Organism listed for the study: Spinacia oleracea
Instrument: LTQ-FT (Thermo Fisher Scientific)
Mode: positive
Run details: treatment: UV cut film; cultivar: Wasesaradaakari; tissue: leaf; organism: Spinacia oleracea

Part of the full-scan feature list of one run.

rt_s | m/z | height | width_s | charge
1265 | 1122.573 | 1.4e4 | 13 | -
1265 | 924.058 | 1.4e4 | 12 | -
1265 | 394.911 | 1.3e4 | 12 | -
1265 | 656.221 | 1.2e4 | 10 | -
1265 | 873.168 | 1.2e4 | 13 | -
1265 | 873.111 | 1.2e4 | 12 | -
1265 | 982.374 | 1.2e4 | 12 | -
1265 | 1208.850 | 1.1e4 | 10 | -
1265 | 1309.169 | 8.9e3 | 8 | -
1265 | 1208.156 | 8.7e3 | 10 | -
1265 | 1090.352 | 8.7e3 | 10 | -
1267 | 924.473 | 2.9e4 | 13 | -
1267 | 982.127 | 2.8e4 | 10 | 1
1267 | 981.749 | 2.5e4 | 15 | 2
1267 | 1047.738 | 2.4e4 | 10 | -
1267 | 924.418 | 2.3e4 | 8 | -
1267 | 1208.537 | 2.3e4 | 10 | -
1267 | 924.180 | 1.9e4 | 10 | -
1267 | 872.947 | 1.9e4 | 12 | -
1267 | 670.293 | 1.7e4 | 8 | -
1267 | 924.591 | 1.5e4 | 13 | -
1267 | 1048.472 | 1.2e4 | 10 | -
1267 | 368.583 | 9.3e3 | 10 | -
1267 | 1048.598 | 8.1e3 | 15 | -
1269 | 981.876 | 2.4e4 | 12 | -
1269 | 924.295 | 2.4e4 | 10 | -
1269 | 552.863 | 1.9e4 | 33 | -
1269 | 950.331 | 1.4e4 | 15 | 1
1269 | 425.285 | 1.4e4 | 25 | -
1269 | 460.719 | 1.3e4 | 41 | -
1270 | 786.283 | 2.3e4 | 8 | -
1270 | 1208.465 | 2.0e4 | 15 | -
1270 | 394.907 | 1.4e4 | 29 | -
1270 | 983.252 | 1.2e4 | 13 | -
1270 | 872.890 | 1.0e4 | 19 | 3
1272 | 668.278 | 2.9e4 | 11 | 1
1272 | 924.356 | 2.1e4 | 15 | -
1272 | 309.998 | 1.2e4 | 23 | -
1274 | 743.116 | 9.4e3 | 21 | -
1276 | 236.184 | 2.2e4 | 13 | -
1276 | 656.220 | 1.5e4 | 10 | -
1276 | 394.902 | 1.1e4 | 17 | -
1276 | 484.186 | 1.0e4 | 8 | -
1276 | 610.213 | 8.3e3 | 11 | -
1276 | 249.206 | 8.2e3 | 16 | -
1278 | 591.172 | 1.7e4 | 10 | -
1278 | 1201.387 | 1.2e4 | 8 | -
1280 | 995.268 | 1.8e4 | 10 | 1
1280 | 308.001 | 1.0e4 | 16 | -
1282 | 769.278 | 2.0e4 | 8 | -
1282 | 614.298 | 2.0e4 | 22 | -
1282 | 610.142 | 1.5e4 | 12 | -
1282 | 381.036 | 1.2e4 | 112 | -
1282 | 502.609 | 1.1e4 | 18 | -
1282 | 412.218 | 1.0e4 | 10 | -
1284 | 958.445 | 2.3e4 | 16 | 2
1284 | 905.336 | 2.2e4 | 14 | 1
1284 | 593.245 | 1.7e4 | 8 | -
1284 | 1105.716 | 1.2e4 | 22 | -
1284 | 646.171 | 1.0e4 | 14 | -
1284 | 309.998 | 8.9e3 | 8 | -
1286 | 691.083 | 2.0e4 | 22 | -
1286 | 647.219 | 1.0e4 | 8 | -
1286 | 639.298 | 9.5e3 | 14 | -
1288 | 743.168 | 1.9e4 | 8 | -
1288 | 552.877 | 1.3e4 | 18 | -
1288 | 541.282 | 1.1e4 | 24 | -
1288 | 266.233 | 1.0e4 | 14 | -
1290 | 493.193 | 2.2e4 | 8 | -
1290 | 467.622 | 1.9e4 | 8 | -
1290 | 921.437 | 1.2e4 | 22 | -
1290 | 394.912 | 1.0e4 | 20 | -
1290 | 460.731 | 9.9e3 | 14 | -
1292 | 1009.285 | 2.6e4 | 8 | 1
1292 | 1382.136 | 1.3e4 | 14 | -
1292 | 502.617 | 1.2e4 | 18 | -
1292 | 394.916 | 1.2e4 | 12 | -
1292 | 425.295 | 1.2e4 | 28 | -
1292 | 460.736 | 1.0e4 | 24 | -
1292 | 483.208 | 9.0e3 | 8 | -
1294 | 614.307 | 1.6e4 | 24 | -
1294 | 469.354 | 1.4e4 | 36 | -
1296 | 656.220 | 9.3e3 | 10 | -
1296 | 312.124 | 9.2e3 | 8 | -
1298 | 614.319 | 1.7e4 | 18 | -
1298 | 552.889 | 1.4e4 | 18 | -
1298 | 309.998 | 1.3e4 | 54 | -
1300 | 614.332 | 1.9e4 | 14 | -
1300 | 509.093 | 1.7e4 | 12 | -
1300 | 502.628 | 9.1e3 | 18 | -
1300 | 394.925 | 9.1e3 | 18 | -
1300 | 460.744 | 8.5e3 | 14 | -
1300 | 425.303 | 8.4e3 | 16 | -
1302 | 655.200 | 2.2e4 | 8 | -
1302 | 921.456 | 1.3e4 | 18 | -
1302 | 394.920 | 1.2e4 | 16 | -
1304 | 236.184 | 2.4e4 | 38 | -
1304 | 599.199 | 2.3e4 | 6 | -
1304 | 394.930 | 1.2e4 | 16 | -
1304 | 266.233 | 9.0e3 | 42 | -
